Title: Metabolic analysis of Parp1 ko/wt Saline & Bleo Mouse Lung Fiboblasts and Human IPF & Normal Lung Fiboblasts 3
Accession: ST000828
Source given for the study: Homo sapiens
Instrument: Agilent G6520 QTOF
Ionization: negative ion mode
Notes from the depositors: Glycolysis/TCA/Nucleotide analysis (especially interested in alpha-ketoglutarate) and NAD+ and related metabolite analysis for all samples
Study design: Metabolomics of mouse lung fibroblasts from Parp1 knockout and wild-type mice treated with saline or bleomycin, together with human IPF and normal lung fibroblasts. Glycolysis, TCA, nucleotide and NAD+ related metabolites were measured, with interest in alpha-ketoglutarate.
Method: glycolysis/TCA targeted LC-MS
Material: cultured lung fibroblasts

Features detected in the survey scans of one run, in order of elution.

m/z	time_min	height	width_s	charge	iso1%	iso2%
433.277	4.70	1.5e3	25	-	-	-
559.300	4.70	1.5e3	21	1	41	-
357.929	4.70	1.4e3	20	-	-	-
935.968	4.70	1.4e3	8	-	-	-
897.018	4.70	1.4e3	44	-	-	-
1046.006	4.70	1.3e3	36	-	-	-
151.054	4.70	1.1e3	11	-	-	-
347.006	4.70	1.0e3	25	-	-	-
840.002	4.70	8.3e2	9	-	-	-
469.944	4.70	8.1e2	34	-	-	-
757.984	4.70	8.1e2	29	-	-	-
345.008	4.70	8.0e2	10	-	-	-
212.082	4.70	7.8e2	28	-	-	-
1005.009	4.70	7.6e2	45	-	-	-
1174.221	4.70	7.5e2	16	-	-	-
984.991	4.70	7.2e2	19	-	-	-
558.290	4.72	2.2e3	21	-	-	-
271.227	4.72	2.1e3	18	1	24	-
349.205	4.72	1.6e3	20	1	22	-
481.315	4.72	1.1e3	16	-	-	-
275.052	4.72	7.6e2	17	-	-	-
399.253	4.73	2.8e3	20	-	-	-
249.185	4.73	2.7e3	25	-	-	-
807.500	4.73	2.2e3	29	-	-	-
275.201	4.73	2.0e3	20	-	-	-
433.281	4.73	1.8e3	14	-	-	-
176.043	4.73	9.8e2	10	-	-	-
265.215	4.73	9.1e2	16	-	-	-
340.225	4.73	8.9e2	13	-	-	-
858.967	4.75	7.8e2	14	-	-	-
276.204	4.75	7.4e2	11	-	-	-
187.006	4.77	2.1e3	17	-	-	-
337.228	4.77	1.2e3	24	-	-	-
243.203	4.78	9.1e2	13	-	-	-
239.200	4.80	2.7e3	23	-	-	-
297.246	4.80	2.4e3	11	-	-	-
243.063	4.80	1.1e3	15	-	-	-
270.249	4.80	1.1e3	7	-	-	-
114.030	4.82	1.4e3	30	-	-	-
795.518	4.82	1.2e3	17	-	-	-
195.139	4.82	1.0e3	22	-	-	-
316.119	4.82	9.2e2	9	-	-	-
400.256	4.82	9.0e2	13	-	-	-
177.038	4.82	8.5e2	29	-	-	-
306.253	4.83	2.2e3	9	-	-	-
472.180	4.83	1.3e3	28	-	-	-
325.200	4.83	1.3e3	9	-	-	-
381.217	4.83	1.2e3	20	-	-	-
808.504	4.83	1.2e3	26	1	71	-
247.172	4.83	1.1e3	9	-	-	-
708.653	4.83	9.0e2	13	-	-	-
340.993	4.83	8.2e2	17	-	-	-
229.205	4.85	1.6e3	14	-	-	-
208.106	4.85	7.9e2	27	-	-	-
171.138	4.87	1.7e3	15	-	-	-
299.005	4.87	1.1e3	8	-	-	-
377.233	4.87	7.4e2	8	-	-	-
341.109	4.88	7.7e2	23	-	-	-
358.212	4.90	1.2e3	14	-	-	-
353.198	4.90	1.0e3	5	-	-	-
323.257	4.92	2.5e3	25	-	-	-
529.256	4.92	2.1e3	27	1	41	-
229.200	4.92	1.5e3	16	-	-	-
323.188	4.92	9.8e2	15	-	-	-
436.290	4.92	7.2e2	18	-	-	-
461.308	4.93	8.0e2	29	-	-	-
218.029	4.93	7.1e2	44	-	-	-
407.265	4.95	8.7e2	19	-	-	-
188.024	4.95	7.6e2	12	-	-	-
208.071	4.98	1.2e3	64	-	-	-
324.262	4.98	8.2e2	20	-	-	-
307.243	5.00	2.1e3	9	-	-	-
305.018	5.00	1.1e3	29	-	-	-
221.012	5.00	1.1e3	41	-	-	-
325.189	5.00	9.6e2	19	-	-	-
302.221	5.02	2.1e3	20	-	-	-
379.082	5.02	1.9e3	63	-	-	-
167.107	5.02	1.6e3	16	-	-	-
176.046	5.02	1.3e3	20	-	-	-
129.091	5.02	1.0e3	40	-	-	-
235.179	5.02	1.0e3	32	-	-	-
341.105	5.02	7.8e2	16	-	-	-
264.055	5.02	7.7e2	11	-	-	-
177.041	5.03	8.7e2	19	-	-	-
771.512	5.03	7.7e2	6	-	-	-
125.019	5.05	2.5e3	39	-	-	-
311.166	5.05	1.5e3	18	-	-	-
228.078	5.05	1.4e3	20	-	-	-
708.648	5.05	1.2e3	49	1	38	-
226.188	5.05	1.1e3	29	-	-	-
864.567	5.05	9.6e2	30	-	-	-
1008.001	5.05	9.6e2	36	-	-	-
299.002	5.07	1.0e3	28	-	-	-
485.278	5.08	2.1e3	27	-	-	-
723.510	5.08	1.1e3	6	-	-	-
300.260	5.08	9.3e2	14	-	-	-
505.255	5.08	8.2e2	17	-	-	-
243.075	5.10	1.5e3	5	-	-	-
243.194	5.10	1.5e3	12	-	-	-
270.247	5.10	8.8e2	12	-	-	-
323.042	5.10	7.2e2	8	-	-	-
335.223	5.12	2.1e3	26	-	-	-
223.168	5.12	1.6e3	23	-	-	-
247.039	5.12	1.2e3	7	-	-	-
332.207	5.12	9.1e2	28	-	-	-
150.933	5.12	8.6e2	14	-	-	-
377.234	5.12	8.6e2	11	-	-	-
726.532	5.12	7.8e2	7	-	-	-
706.631	5.12	7.8e2	36	-	-	-
373.180	5.12	7.6e2	9	-	-	-
310.134	5.13	2.1e3	16	-	-	-
181.063	5.13	1.3e3	29	-	-	-
247.041	5.13	1.3e3	36	-	-	-
359.219	5.13	1.1e3	10	-	-	-
728.553	5.13	8.1e2	18	-	-	-
792.580	5.13	7.8e2	8	-	-	-
331.258	5.15	2.9e3	21	-	-	-
261.059	5.15	1.2e3	23	-	-	-
480.323	5.15	8.4e2	9	-	-	-
363.212	5.15	8.1e2	11	-	-	-
181.060	5.17	1.5e3	18	-	-	-
214.189	5.17	1.2e3	29	-	-	-
379.244	5.17	9.9e2	19	-	-	-
300.255	5.17	9.6e2	10	-	-	-
378.090	5.17	8.1e2	40	-	-	-
200.173	5.18	2.5e3	28	-	-	-
353.192	5.18	1.3e3	20	-	-	-
538.188	5.18	9.0e2	25	-	-	-
174.991	5.18	8.6e2	6	-	-	-
790.547	5.20	7.3e2	18	-	-	-
311.294	5.20	7.2e2	12	-	-	-
309.173	5.22	1.6e3	20	-	-	-
740.376	5.22	7.7e2	24	-	-	-
211.169	5.22	7.5e2	17	-	-	-
482.261	5.23	1.1e3	14	-	-	-
197.074	5.23	1.1e3	35	-	-	-
197.156	5.23	1.0e3	12	-	-	-
129.092	5.23	8.0e2	8	-	-	-
700.527	5.23	7.5e2	21	-	-	-
488.248	5.25	2.0e3	21	1	30	-
241.080	5.25	9.6e2	49	-	-	-
190.984	5.27	1.5e3	16	-	-	-
201.029	5.27	1.0e3	8	-	-	-
337.235	5.27	8.6e2	16	-	-	-
198.072	5.28	2.7e3	52	-	-	-
616.277	5.28	1.0e3	6	-	-	-
221.066	5.28	7.1e2	12	-	-	-
244.136	5.30	2.5e3	29	-	-	-
490.245	5.30	1.1e3	17	-	-	-
512.326	5.30	8.8e2	8	-	-	-
150.935	5.30	7.3e2	8	-	-	-
161.045	5.32	3.2e3	97	-	-	-
416.336	5.32	1.1e3	31	-	-	-
176.990	5.32	1.1e3	11	-	-	-
181.062	5.32	1.1e3	16	-	-	-
1046.007	5.32	9.6e2	44	-	-	-
292.166	5.33	1.9e3	5	-	-	-
518.284	5.33	1.3e3	23	-	-	-
237.149	5.33	8.6e2	9	-	-	-
296.134	5.35	2.2e3	45	-	-	-
351.219	5.35	2.0e3	37	-	-	-
630.385	5.35	1.1e3	41	-	-	-
112.985	5.35	9.1e2	11	-	-	-
585.247	5.35	7.8e2	37	-	-	-
520.282	5.35	7.4e2	15	-	-	-
101.024	5.37	9.7e2	24	-	-	-
614.280	5.38	3.0e3	33	-	-	-
197.153	5.38	1.2e3	33	-	-	-
388.169	5.40	2.0e3	28	-	-	-
775.385	5.40	1.9e3	28	1	38	49
680.239	5.40	1.2e3	15	-	-	-
318.210	5.40	8.8e2	14	-	-	-
453.176	5.42	3.1e3	54	-	-	-
584.245	5.42	2.9e3	29	-	-	-
805.373	5.42	9.5e2	26	-	-	-
225.076	5.42	7.2e2	25	-	-	-
116.971	5.43	1.4e3	115	-	-	-
1032.493	5.43	1.0e3	10	-	-	-
315.180	5.43	8.5e2	7	-	-	-
728.555	5.43	7.3e2	46	-	-	-
115.075	5.45	1.6e3	89	-	-	-
682.589	5.48	3.0e3	115	-	-	-
873.382	5.48	1.8e3	35	1	35	-
294.178	5.48	1.5e3	14	-	-	-
872.386	5.48	1.4e3	37	-	-	-
616.279	5.48	1.3e3	39	-	-	-
586.246	5.48	1.3e3	24	-	-	-
615.281	5.48	1.0e3	29	-	-	-
552.327	5.48	9.9e2	17	-	-	-
185.153	5.50	2.7e3	48	1	17	-
215.164	5.50	1.7e3	29	-	-	-
244.084	5.50	1.2e3	11	-	-	-
455.175	5.50	1.2e3	39	-	-	-
680.574	5.50	7.4e2	12	-	-	-
512.334	5.52	1.3e3	42	-	-	-
235.178	5.52	1.1e3	63	-	-	-
157.034	5.52	9.4e2	14	-	-	-
381.223	5.53	8.6e2	41	-	-	-
548.270	5.53	8.2e2	21	-	-	-
221.123	5.55	2.8e3	56	-	-	-
1128.486	5.55	1.3e3	33	-	-	-
656.572	5.55	1.2e3	75	1	53	-
680.245	5.55	1.2e3	33	-	-	-
1032.486	5.55	1.1e3	33	1	46	55
201.150	5.55	8.4e2	20	-	-	-
298.999	5.55	8.3e2	13	-	-	-
1130.488	5.55	7.4e2	17	-	-	-
171.100	5.57	1.3e3	17	-	-	-
683.592	5.58	1.3e3	120	-	-	-
713.279	5.58	1.2e3	48	-	-	-
687.607	5.58	1.0e3	35	-	-	-
285.263	5.58	8.9e2	7	-	-	-
271.227	5.60	1.4e3	31	-	-	-
374.176	5.60	1.3e3	35	-	-	-
698.619	5.60	8.5e2	52	-	-	-
244.082	5.62	1.8e3	4	-	-	-
247.039	5.62	1.3e3	26	-	-	-
215.165	5.62	1.2e3	31	-	-	-
734.322	5.63	2.7e3	47	-	-	-
257.237	5.63	1.3e3	24	-	-	-
275.161	5.63	1.3e3	26	-	-	-
572.480	5.63	1.1e3	56	-	-	-
615.271	5.63	9.4e2	19	-	-	-
644.265	5.63	8.9e2	22	-	-	-
321.237	5.63	7.5e2	23	-	-	-
477.219	5.65	3.2e3	47	1	28	-
223.018	5.65	9.6e2	12	-	-	-
347.009	5.65	7.4e2	27	-	-	-
330.249	5.65	7.2e2	13	-	-	-
685.606	5.68	2.6e3	130	-	-	-
305.017	5.68	9.3e2	47	-	-	-
414.100	5.68	8.4e2	10	-	-	-
201.148	5.68	7.2e2	19	-	-	-
358.127	5.70	2.4e3	42	-	-	-
711.282	5.70	2.1e3	55	-	-	-
115.072	5.70	1.7e3	14	-	-	-
197.068	5.70	8.3e2	14	-	-	-
197.020	5.72	1.2e3	40	-	-	-
735.324	5.72	8.6e2	40	-	-	-
299.003	5.73	7.5e2	20	-	-	-
213.180	5.75	1.4e3	6	-	-	-
187.131	5.75	1.0e3	30	-	-	-
319.101	5.75	8.9e2	15	-	-	-
179.177	5.75	8.7e2	8	-	-	-
177.040	5.75	7.9e2	72	-	-	-
793.501	5.75	7.7e2	10	-	-	-
341.111	5.75	7.3e2	15	-	-	-
712.277	5.77	3.1e3	63	-	-	-
135.008	5.78	1.1e3	10	-	-	-
269.243	5.80	1.2e3	26	-	-	-
352.083	5.80	1.0e3	30	-	-	-
584.246	5.80	8.8e2	9	-	-	-
176.989	5.82	9.4e2	45	-	-	-
345.011	5.82	8.2e2	15	-	-	-
344.135	5.85	1.4e3	23	-	-	-
539.176	5.85	1.1e3	12	-	-	-
830.320	5.87	2.3e3	55	-	-	-
295.072	5.87	2.0e3	97	-	-	-
244.084	5.87	1.9e3	50	-	-	-
256.094	5.88	1.6e3	43	-	-	-
156.990	5.88	7.5e2	66	-	-	-
1062.017	5.90	9.5e2	178	-	-	-
150.934	5.90	7.5e2	17	-	-	-
469.941	5.90	7.4e2	14	-	-	-
1063.380	5.92	1.7e3	58	-	-	-
1008.006	5.92	1.0e3	18	-	-	-
713.287	5.92	9.4e2	8	-	-	-
414.094	5.92	9.3e2	27	-	-	-
329.248	5.92	9.0e2	7	-	-	-
223.021	5.92	8.3e2	19	-	-	-
172.955	5.92	8.1e2	27	-	-	-
275.158	5.92	7.8e2	10	-	-	-
994.026	5.92	7.5e2	90	-	-	-
325.177	5.93	2.2e3	26	-	-	-
171.101	5.93	1.1e3	11	-	-	-
352.223	5.93	8.3e2	19	-	-	-
183.008	5.93	7.2e2	12	-	-	-
551.170	5.95	3.0e3	82	-	-	-
147.044	5.95	2.3e3	26	-	-	-
208.072	5.95	1.0e3	23	-	-	-
770.289	5.97	8.4e2	40	-	-	-
574.220	5.98	1.9e3	61	-	-	-
188.991	5.98	9.2e2	16	-	-	-
298.998	5.98	8.2e2	7	-	-	-
970.383	5.98	8.1e2	30	-	-	-
329.245	5.98	7.5e2	15	-	-	-
455.172	6.00	1.0e3	19	-	-	-
257.234	6.00	9.7e2	10	-	-	-
539.177	6.02	1.4e3	22	-	-	-
364.186	6.02	9.2e2	25	-	-	-
204.084	6.03	2.1e3	32	-	-	-
302.101	6.03	1.9e3	73	-	-	-
283.086	6.03	9.9e2	17	-	-	-
125.016	6.03	7.3e2	9	-	-	-
150.041	6.05	1.2e3	43	-	-	-
968.381	6.05	1.0e3	26	-	-	-
174.991	6.05	8.2e2	41	-	-	-
575.168	6.07	1.2e3	8	-	-	-
138.018	6.07	1.1e3	14	-	-	-
198.076	6.08	1.4e3	11	-	-	-
831.321	6.08	9.0e2	54	-	-	-
121.030	6.08	8.9e2	6	-	-	-
319.105	6.08	8.2e2	5	-	-	-
208.068	6.08	7.9e2	10	-	-	-
378.088	6.08	7.8e2	26	-	-	-
217.020	6.10	3.2e3	7	-	-	-
809.276	6.10	1.1e3	64	-	-	-
158.125	6.10	9.8e2	38	-	-	-
414.092	6.10	9.3e2	11	-	-	-
881.518	6.10	9.2e2	24	-	-	-
176.046	6.12	1.1e3	14	-	-	-
115.073	6.13	1.5e3	24	-	-	-
398.118	6.13	1.4e3	58	-	-	-
129.091	6.13	1.1e3	92	-	-	-
575.176	6.13	1.1e3	5	-	-	-
327.225	6.13	1.0e3	22	-	-	-
968.392	6.13	9.9e2	10	-	-	-
461.192	6.13	8.6e2	32	-	-	-
717.285	6.13	8.2e2	31	-	-	-
223.136	6.13	7.1e2	27	-	-	-
978.976	6.15	1.8e3	41	-	-	-
197.022	6.15	1.1e3	44	-	-	-
357.930	6.15	1.0e3	12	-	-	-
999.013	6.15	9.5e2	37	-	-	-
828.983	6.15	8.0e2	18	-	-	-
970.373	6.15	7.4e2	8	-	-	-
305.246	6.17	1.3e3	23	-	-	-
151.053	6.17	1.2e3	11	-	-	-
897.018	6.17	1.1e3	25	-	-	-
603.957	6.17	1.0e3	10	-	-	-
1065.378	6.17	7.4e2	39	-	-	-
257.237	6.17	7.4e2	13	-	-	-
295.228	6.18	1.3e3	8	-	-	-
634.187	6.20	1.4e3	76	-	-	-
849.355	6.20	7.2e2	50	-	-	-
187.127	6.22	1.2e3	25	-	-	-
428.108	6.23	1.8e3	70	-	-	-
198.073	6.25	1.2e3	6	-	-	-
721.500	6.25	1.1e3	79	-	-	-
280.234	6.27	7.7e2	16	-	-	-
309.154	6.28	8.5e2	20	-	-	-
319.104	6.28	7.1e2	6	-	-	-
253.216	6.30	2.5e3	42	-	-	-
1064.382	6.30	8.2e2	62	-	-	-
357.932	6.30	7.9e2	12	-	-	-
550.177	6.32	1.9e3	76	-	-	-
539.169	6.32	1.2e3	16	-	-	-
180.058	6.32	1.1e3	11	-	-	-
807.278	6.33	2.3e3	63	-	-	-
149.046	6.33	1.1e3	33	-	-	-
414.095	6.33	1.0e3	31	-	-	-
217.012	6.35	2.6e3	23	-	-	-
247.037	6.35	2.4e3	8	-	-	-
283.088	6.37	9.9e2	30	-	-	-
319.099	6.40	8.5e2	4	-	-	-
636.183	6.40	7.9e2	22	-	-	-
690.246	6.42	1.7e3	61	-	-	-
256.094	6.42	1.7e3	35	-	-	-
539.163	6.42	1.4e3	15	-	-	-
552.174	6.42	8.5e2	28	-	-	-
592.253	6.42	7.3e2	34	-	-	-
371.167	6.43	8.6e2	16	-	-	-
575.160	6.45	1.1e3	7	1	31	-
796.254	6.45	9.2e2	40	-	-	-
334.210	6.45	7.2e2	28	-	-	-
247.041	6.47	2.2e3	39	1	17	-
244.084	6.47	1.5e3	30	-	-	-
198.080	6.47	1.0e3	7	-	-	-
174.990	6.47	9.0e2	19	-	-	-
603.955	6.50	8.6e2	9	-	-	-
482.121	6.50	8.1e2	10	-	-	-
689.253	6.50	7.6e2	44	-	-	-
575.171	6.52	1.0e3	11	-	-	-
235.176	6.52	7.9e2	15	-	-	-
293.170	6.52	7.7e2	10	-	-	-
623.106	6.53	9.5e2	57	-	-	-
172.958	6.53	9.4e2	39	-	-	-
693.973	6.53	8.4e2	12	-	-	-
298.999	6.53	7.4e2	17	-	-	-
352.082	6.55	1.4e3	65	-	-	-
698.620	6.55	1.0e3	67	1	63	-
173.115	6.55	9.0e2	23	-	-	-
335.220	6.57	1.0e3	65	-	-	-
398.118	6.57	8.9e2	12	-	-	-
378.088	6.57	8.2e2	37	-	-	-
319.226	6.57	7.5e2	16	-	-	-
217.009	6.58	2.4e3	11	-	-	-
214.001	6.58	1.5e3	19	-	-	-
269.246	6.60	9.2e2	32	-	-	-
482.116	6.60	8.3e2	12	-	-	-
377.228	6.60	7.9e2	14	-	-	-
295.226	6.60	7.6e2	15	-	-	-
688.249	6.62	1.9e3	74	-	-	-
623.101	6.62	8.9e2	14	-	-	-
483.113	6.63	2.8e3	14	-	-	-
539.152	6.63	1.2e3	10	-	-	-
469.101	6.65	1.2e3	12	-	-	-
198.077	6.65	9.5e2	9	-	-	-
149.043	6.65	7.4e2	15	-	-	-
607.132	6.67	9.9e2	45	-	-	-
